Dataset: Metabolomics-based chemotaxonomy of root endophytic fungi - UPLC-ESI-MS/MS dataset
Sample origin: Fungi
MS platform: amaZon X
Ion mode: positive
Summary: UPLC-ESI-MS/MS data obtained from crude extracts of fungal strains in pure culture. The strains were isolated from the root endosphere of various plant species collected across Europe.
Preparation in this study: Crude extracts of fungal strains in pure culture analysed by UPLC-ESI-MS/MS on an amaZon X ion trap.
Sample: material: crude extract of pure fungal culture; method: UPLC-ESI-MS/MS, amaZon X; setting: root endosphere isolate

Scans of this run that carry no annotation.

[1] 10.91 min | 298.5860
mass_to_charge = [179.8729, 180.0872, 181.9284, 252.1771, 253.1402, 279.1813, 279.7420, 280.1132, 281.0272]
I = [10, 89, 11, 6, 8, 3, 32, 100, 22]

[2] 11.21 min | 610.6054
mass_to_charge = [480.3499, 481.3684, 498.3526, 499.3578, 500.4616]
I = [38, 12, 100, 34, 4]

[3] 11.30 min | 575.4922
mass_to_charge = [239.0406, 430.2888, 444.1880, 455.3430, 456.2788, 457.3985, 495.3473, 496.3269, 525.3442, 541.2531, 542.3539, 556.3885, 557.2584, 558.2977]
I = [5, 5, 6, 100, 20, 4, 24, 10, 5, 5, 4, 10, 11, 14]

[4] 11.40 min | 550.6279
mass_to_charge = [236.0362, 237.0910, 238.0676, 272.0884, 294.0839, 448.2289, 504.3215, 532.3754]
I = [100, 10, 12, 4, 17, 3, 7, 5]

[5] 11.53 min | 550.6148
mass_to_charge = [236.0526, 237.0035, 294.0956, 296.0187, 393.1012, 476.3150, 503.0566, 503.2814, 517.2373, 531.3847, 532.1802, 533.2624, 534.3353, 543.1469]
I = [100, 13, 16, 12, 8, 7, 7, 11, 7, 8, 29, 23, 9, 8]

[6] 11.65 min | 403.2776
mass_to_charge = [212.9840, 217.0252, 259.0609, 272.9706, 283.3329, 303.0776, 311.2579, 312.3036, 329.0817, 331.1845, 361.1496, 383.2868, 384.2481, 385.1667]
I = [29, 40, 19, 39, 13, 9, 17, 36, 100, 9, 19, 28, 19, 30]

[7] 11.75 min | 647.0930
mass_to_charge = [236.0567, 446.1042, 574.3519, 575.3564, 576.3309, 602.2485, 609.3286, 610.2533, 611.3629, 627.2193, 627.4447, 628.1716, 629.3331, 641.2455]
I = [5, 5, 100, 42, 10, 4, 5, 13, 10, 5, 4, 7, 5, 4]

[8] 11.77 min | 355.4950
mass_to_charge = [135.1216, 147.1186, 149.1367, 163.0583, 245.1920, 247.1970, 253.1566, 263.1772, 264.1538, 265.2639, 281.1817, 337.2931, 338.3147, 339.2967]
I = [7, 6, 7, 8, 75, 6, 6, 94, 17, 13, 13, 100, 16, 9]

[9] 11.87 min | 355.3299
mass_to_charge = [121.0794, 163.1454, 188.9758, 245.2144, 246.1360, 247.1828, 263.2244, 264.2418, 271.0266, 271.1879, 272.0046, 281.1861, 337.2468, 338.2096]
I = [7, 4, 4, 43, 7, 6, 62, 11, 21, 4, 6, 6, 100, 14]

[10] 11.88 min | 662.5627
mass_to_charge = [236.0772, 307.1327, 336.0961, 449.3024, 450.2277, 549.2854, 550.2044, 551.2605, 588.3811, 589.3478, 627.0853, 627.4183, 643.2776, 645.3235]
I = [11, 15, 73, 19, 14, 100, 12, 28, 14, 29, 13, 13, 36, 16]

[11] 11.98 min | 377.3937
mass_to_charge = [151.0164, 177.1098, 195.0833, 250.1952, 251.1326, 264.7418, 265.0559, 293.1147, 329.2210, 330.0180, 332.0367, 333.2365, 357.1039, 360.1227]
I = [12, 10, 100, 22, 13, 17, 17, 16, 11, 23, 24, 23, 13, 13]

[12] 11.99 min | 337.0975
mass_to_charge = [161.1168, 171.0063, 175.0767, 188.9530, 207.0490, 222.9628, 224.9870, 226.0181, 226.9888, 245.1767, 263.1927, 279.0385, 281.0169, 317.1823]
I = [10, 10, 9, 12, 11, 11, 100, 25, 57, 19, 21, 82, 35, 9]

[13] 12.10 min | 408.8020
mass_to_charge = [169.0430, 171.0680, 173.1002, 199.0730, 239.0866, 267.1150, 268.1327, 269.1639, 281.1140, 283.1594, 295.0977, 296.0664, 389.2580, 391.2462]
I = [11, 13, 51, 10, 12, 100, 31, 15, 82, 13, 85, 12, 30, 29]

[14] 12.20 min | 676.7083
mass_to_charge = [218.1165, 232.0792, 336.1552, 337.1515, 350.1365, 351.1362, 354.1979, 449.2749, 463.2292, 464.1941, 549.2806, 550.2009, 563.2649, 564.2498]
I = [11, 6, 87, 13, 48, 7, 9, 13, 27, 7, 47, 9, 100, 23]

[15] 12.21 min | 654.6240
mass_to_charge = [196.0952, 210.0934, 211.1477, 214.0622, 215.1368, 228.1335, 427.2162, 427.3730, 441.1567, 527.2361, 541.2758, 542.2017, 626.4242, 635.3271]
I = [82, 100, 9, 31, 10, 38, 20, 10, 33, 29, 23, 16, 28, 8]

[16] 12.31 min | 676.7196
mass_to_charge = [218.0891, 336.1428, 337.1663, 350.1619, 354.1951, 380.2366, 449.2686, 463.2365, 481.2274, 549.2726, 550.2523, 563.2715, 564.2809, 657.3246]
I = [11, 76, 13, 65, 17, 15, 13, 30, 12, 41, 14, 100, 20, 19]

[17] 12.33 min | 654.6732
mass_to_charge = [196.1305, 210.1317, 319.2219, 355.1877, 528.3054, 541.2651, 542.3636, 543.3556, 608.3397, 617.3382, 634.2981, 634.5107, 635.3427, 637.3354]
I = [42, 44, 28, 17, 18, 18, 100, 30, 18, 29, 20, 16, 75, 52]

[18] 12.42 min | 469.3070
mass_to_charge = [299.1179, 320.1158, 325.1310, 326.1394, 331.0985, 337.3004, 339.1346, 396.3343, 423.2964, 437.2881, 449.1414, 450.2310, 451.2505, 452.1957]
I = [23, 15, 100, 29, 13, 17, 21, 13, 21, 13, 12, 45, 34, 21]

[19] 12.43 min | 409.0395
mass_to_charge = [123.1641, 199.0637, 211.1315, 212.1432, 213.1344, 223.1230, 251.1510, 265.1071, 267.1411, 269.1299, 270.1366, 281.1663, 285.1354, 391.2216]
I = [6, 7, 77, 13, 6, 5, 9, 7, 9, 100, 15, 20, 11, 27]

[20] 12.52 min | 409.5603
mass_to_charge = [173.0683, 199.0885, 211.1342, 212.1508, 213.0566, 241.0777, 251.1766, 267.1528, 269.1333, 270.2303, 285.1198, 307.1841, 321.1656, 391.2762]
I = [5, 14, 63, 12, 6, 6, 11, 11, 100, 16, 7, 5, 5, 19]

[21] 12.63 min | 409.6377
mass_to_charge = [175.0895, 183.0990, 199.0542, 211.1300, 212.1066, 225.1299, 227.1144, 251.1763, 267.1306, 269.1112, 270.1325, 285.1659, 391.2869, 393.2722]
I = [8, 7, 7, 84, 15, 7, 7, 16, 14, 100, 20, 16, 30, 8]

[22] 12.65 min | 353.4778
mass_to_charge = [133.1153, 161.1785, 177.1233, 178.2094, 239.0839, 250.9907, 277.0962, 279.2092, 313.9909, 319.2270, 333.2424, 334.1337, 335.1548, 336.2856]
I = [25, 18, 39, 20, 34, 43, 100, 42, 20, 74, 83, 27, 77, 68]

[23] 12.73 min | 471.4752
mass_to_charge = [142.9021, 303.1991, 347.1118, 347.3915, 351.2617, 352.3444, 367.2906, 391.2481, 392.2799, 393.3067, 451.3214, 452.2517, 454.3081, 455.2199]
I = [79, 8, 5, 6, 53, 6, 5, 100, 47, 4, 6, 16, 6, 9]

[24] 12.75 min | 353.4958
mass_to_charge = [102.0686, 149.0714, 163.9908, 224.9593, 235.1158, 261.1698, 291.1468, 299.1474, 311.2118, 313.2409, 324.3655, 334.1772, 335.1959, 336.0254]
I = [53, 21, 15, 37, 16, 29, 17, 22, 18, 22, 17, 100, 91, 20]

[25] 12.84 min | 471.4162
mass_to_charge = [282.1583, 299.2251, 391.2838, 392.2882, 410.2596, 411.2188, 412.3250, 413.1957, 420.3085, 438.3065, 439.3542, 452.3186, 454.3023, 455.1662]
I = [13, 17, 100, 25, 14, 12, 11, 9, 19, 40, 10, 43, 25, 10]

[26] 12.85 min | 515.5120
mass_to_charge = [347.2441, 395.3098, 396.3088, 435.3136, 436.3314]
I = [4, 100, 15, 29, 7]

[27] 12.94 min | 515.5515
mass_to_charge = [194.9069, 391.2876, 395.3193, 396.2766, 427.2372, 435.3189, 436.3441, 497.1961, 498.4689]
I = [4, 4, 100, 16, 4, 27, 7, 3, 15]

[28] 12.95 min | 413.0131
mass_to_charge = [257.1141, 271.1459, 287.1325, 295.2730, 311.2987, 355.2491, 365.0722, 365.3567, 375.3180, 383.3163, 393.3248, 394.3619, 395.3275, 396.4473]
I = [12, 10, 14, 12, 14, 10, 11, 10, 13, 11, 100, 91, 36, 8]

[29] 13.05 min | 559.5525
mass_to_charge = [439.3445, 440.3118, 441.3057, 455.3023, 479.3062, 480.3468]
I = [100, 19, 6, 5, 24, 8]

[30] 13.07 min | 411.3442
mass_to_charge = [211.1212, 249.1176, 267.1648, 268.1065, 269.1575, 283.1735, 284.1229, 285.1575, 297.1190, 351.3088, 365.2109, 391.2529, 392.2655, 393.3075]
I = [47, 29, 81, 26, 73, 56, 64, 74, 25, 25, 26, 95, 29, 100]

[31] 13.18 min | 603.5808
mass_to_charge = [265.0924, 483.3709, 484.4119, 485.3658, 523.3651, 524.3370]
I = [4, 100, 25, 3, 26, 8]

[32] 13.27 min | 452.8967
mass_to_charge = [172.2131, 184.1671, 310.3499, 312.3400, 313.3644]
I = [7, 4, 10, 100, 21]

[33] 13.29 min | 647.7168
mass_to_charge = [527.3765, 528.3458, 529.3596, 567.3792, 629.3342]
I = [100, 30, 5, 14, 4]

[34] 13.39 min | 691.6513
mass_to_charge = [571.3954, 572.3981, 573.3905, 603.2792, 619.2371, 652.3553, 653.2915, 654.1431, 655.3102, 655.4762, 656.4422, 673.3330, 674.3607, 675.3478]
I = [100, 26, 8, 8, 6, 9, 9, 4, 10, 5, 7, 11, 7, 6]

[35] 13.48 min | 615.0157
mass_to_charge = [207.9990, 292.0572, 303.2252, 336.0965, 337.0765, 378.1235, 440.2589, 496.2714, 524.3051, 528.2666, 580.2311, 581.2244, 596.3539, 598.2753]
I = [27, 9, 8, 100, 12, 7, 9, 9, 10, 11, 12, 7, 8, 15]

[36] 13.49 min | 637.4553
mass_to_charge = [321.2489, 325.1971, 337.1799, 338.1811, 339.2148, 340.1524, 463.2837, 491.2947, 617.3309, 618.3041, 619.3750, 620.3277, 620.5928, 621.3939]
I = [19, 100, 19, 9, 50, 16, 30, 33, 15, 27, 67, 20, 9, 16]

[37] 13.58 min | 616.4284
mass_to_charge = [245.2198, 281.2493, 299.2089, 300.2545, 320.0787, 334.0509, 336.0995, 337.1233, 425.2136, 581.3267, 596.3070, 597.3715, 598.3224, 599.3514]
I = [22, 18, 45, 29, 27, 21, 100, 24, 24, 21, 24, 65, 50, 30]

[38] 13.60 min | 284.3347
mass_to_charge = [116.1052, 133.0858, 135.0909, 149.1346, 171.1330, 173.1226, 177.1369, 183.0046, 213.2180, 214.1467, 247.2090, 248.2317, 265.1896, 267.1321]
I = [12, 12, 11, 29, 10, 10, 12, 15, 11, 13, 62, 13, 100, 10]

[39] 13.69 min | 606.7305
mass_to_charge = [236.0325, 237.0610, 294.0544, 352.0939, 393.2754, 409.2335, 427.3067, 445.3286, 449.2542, 532.4562, 569.3021, 587.2206, 588.4962, 589.3247]
I = [100, 10, 24, 10, 10, 9, 21, 13, 8, 11, 8, 8, 18, 8]

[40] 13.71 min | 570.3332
mass_to_charge = [296.0925, 297.1141, 298.1720, 299.1694, 314.1561, 452.2686, 470.2396, 471.2480, 505.3214, 523.2592, 532.2820, 533.2924, 551.3331, 552.3884]
I = [100, 27, 28, 8, 8, 14, 21, 9, 8, 22, 6, 15, 20, 14]

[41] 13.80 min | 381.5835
mass_to_charge = [170.9281, 179.0545, 281.3037, 295.1782, 296.0529, 308.2406, 322.8207, 327.2412, 329.3966, 351.2092, 361.7535, 363.2165, 363.9749, 366.2094]
I = [33, 55, 20, 28, 29, 21, 26, 22, 100, 26, 47, 57, 25, 21]

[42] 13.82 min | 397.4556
mass_to_charge = [199.1325, 201.0321, 236.9408, 241.1567, 251.1109, 269.1725, 285.1309, 293.1776, 311.2743, 312.1709, 335.4124, 377.2589, 378.2935, 379.3412]
I = [14, 11, 10, 17, 20, 44, 11, 17, 84, 27, 12, 100, 40, 30]

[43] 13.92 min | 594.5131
mass_to_charge = [184.1064, 266.0276, 279.2385, 280.2080, 296.0982, 297.1066, 298.0861, 314.1620, 315.1488, 540.2865, 558.2966, 559.2523, 576.3545, 577.2813]
I = [10, 7, 9, 8, 100, 23, 30, 33, 8, 13, 80, 11, 61, 19]

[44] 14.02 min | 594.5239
mass_to_charge = [278.1581, 280.1924, 296.1332, 297.1447, 298.1304, 314.1075, 526.2941, 527.3020, 540.3824, 541.4117, 558.3121, 559.3156, 576.3284, 577.3192]
I = [9, 7, 100, 14, 13, 22, 8, 5, 17, 8, 71, 18, 36, 6]

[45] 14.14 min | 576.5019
mass_to_charge = [248.1046, 264.0755, 266.0917, 282.0802, 295.3495, 447.3094, 526.3477, 527.3217, 540.2934, 544.2604, 556.5513, 557.4125, 558.3035, 559.3256]
I = [19, 22, 41, 82, 54, 33, 30, 20, 29, 22, 36, 44, 100, 29]

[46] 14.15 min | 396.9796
mass_to_charge = [251.1721, 252.1183, 269.2317, 270.1591, 271.1776, 293.1656, 297.2482, 307.1550, 311.2214, 312.2164, 325.2523, 337.2653, 377.2685, 378.3339]
I = [26, 10, 38, 13, 13, 40, 10, 13, 100, 22, 15, 12, 97, 42]

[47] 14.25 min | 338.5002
mass_to_charge = [106.0680, 134.0806, 135.1545, 226.1003, 266.1814, 267.1594, 268.1750, 282.1203]
I = [5, 100, 7, 7, 38, 63, 9, 6]

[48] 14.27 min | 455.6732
mass_to_charge = [143.0841, 273.2170, 312.3407, 313.3777, 327.1780, 395.3918, 428.2718, 435.2444, 436.4496, 437.0975, 437.4049, 438.2581, 439.3232, 452.6597]
I = [38, 48, 50, 71, 45, 44, 37, 51, 59, 38, 100, 50, 43, 35]

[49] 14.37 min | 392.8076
mass_to_charge = [113.0280, 148.9908, 150.0210, 166.9659, 260.1550, 260.7828, 261.2414, 279.0821, 279.8878, 281.1323]
I = [4, 100, 11, 24, 9, 13, 4, 56, 5, 13]

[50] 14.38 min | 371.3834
mass_to_charge = [111.0357, 129.0358, 129.9845, 147.0107, 240.0056, 240.9667, 241.9854, 258.8026, 259.0697, 260.1677]
I = [32, 100, 5, 58, 3, 33, 7, 29, 63, 5]

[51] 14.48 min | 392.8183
mass_to_charge = [113.0766, 134.0731, 148.9906, 149.9490, 166.9947, 168.9767, 259.9937, 260.9166, 268.1464, 269.1372, 279.0746, 280.0698, 281.0948, 375.2806]
I = [7, 4, 100, 6, 18, 4, 4, 7, 4, 4, 62, 8, 28, 3]

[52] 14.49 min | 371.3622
mass_to_charge = [111.0265, 129.0334, 147.0362, 176.9516, 229.1024, 241.0737, 258.7145, 259.1040, 308.3030, 324.2775, 325.2405, 352.3055, 353.2737, 354.2870]
I = [42, 100, 65, 6, 3, 21, 10, 80, 4, 6, 3, 7, 4, 7]

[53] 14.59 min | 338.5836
mass_to_charge = [121.0891, 135.1646, 149.1406, 163.1494, 191.0990, 205.2028, 212.2033, 219.1480, 254.2752, 282.2849, 303.3036, 304.3524, 321.2549, 322.2952]
I = [7, 14, 12, 9, 10, 6, 6, 7, 12, 6, 100, 21, 100, 22]

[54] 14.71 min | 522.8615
mass_to_charge = [268.3322, 270.3143, 271.3126, 298.3252, 299.3253]
I = [6, 91, 14, 100, 18]

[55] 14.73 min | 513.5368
mass_to_charge = [197.1375, 256.2985, 327.1875, 394.9364, 424.3132, 436.4279, 437.3370, 467.3242, 476.0493, 494.4612, 495.5244, 496.3133, 496.5228, 511.4823]
I = [45, 60, 72, 44, 59, 52, 69, 51, 44, 100, 69, 73, 50, 79]

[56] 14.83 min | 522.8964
mass_to_charge = [268.2763, 271.3287, 296.3692, 298.2956, 349.1595, 399.1520, 461.2773, 463.3552, 464.3535, 503.4175, 504.3328, 505.3271, 505.9008, 506.3841]
I = [7, 17, 11, 100, 6, 10, 11, 9, 6, 13, 10, 25, 6, 8]

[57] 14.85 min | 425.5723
mass_to_charge = [259.1592, 265.0757, 283.2325, 284.1156, 324.1940, 365.1867, 366.1550, 389.1758, 391.2598, 392.3325, 396.3034, 406.1865, 407.2334, 408.2962]
I = [10, 11, 16, 10, 14, 100, 17, 9, 39, 13, 16, 11, 60, 16]

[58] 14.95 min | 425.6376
mass_to_charge = [137.1468, 188.2405, 189.1783, 227.0323, 312.1982, 357.1473, 365.1177, 365.3548, 367.3904, 389.3347, 391.3066, 396.1684, 407.2880, 408.3917]
I = [19, 21, 30, 29, 49, 50, 68, 84, 23, 21, 29, 29, 100, 30]

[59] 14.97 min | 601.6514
mass_to_charge = [226.0530, 305.1224, 317.1690, 329.9580, 419.2627, 475.1986, 530.3185, 531.3732, 538.8353, 554.3032, 582.3582, 582.5772, 583.3582, 599.3911]
I = [45, 56, 45, 51, 70, 43, 48, 59, 100, 40, 76, 72, 95, 79]

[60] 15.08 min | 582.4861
mass_to_charge = [230.1037, 272.1058, 273.0186, 302.0379, 303.1113, 480.2494, 494.2268, 508.3720, 509.3362, 551.4052, 552.3231, 553.2878]
I = [4, 41, 8, 15, 6, 3, 4, 10, 3, 5, 100, 34]
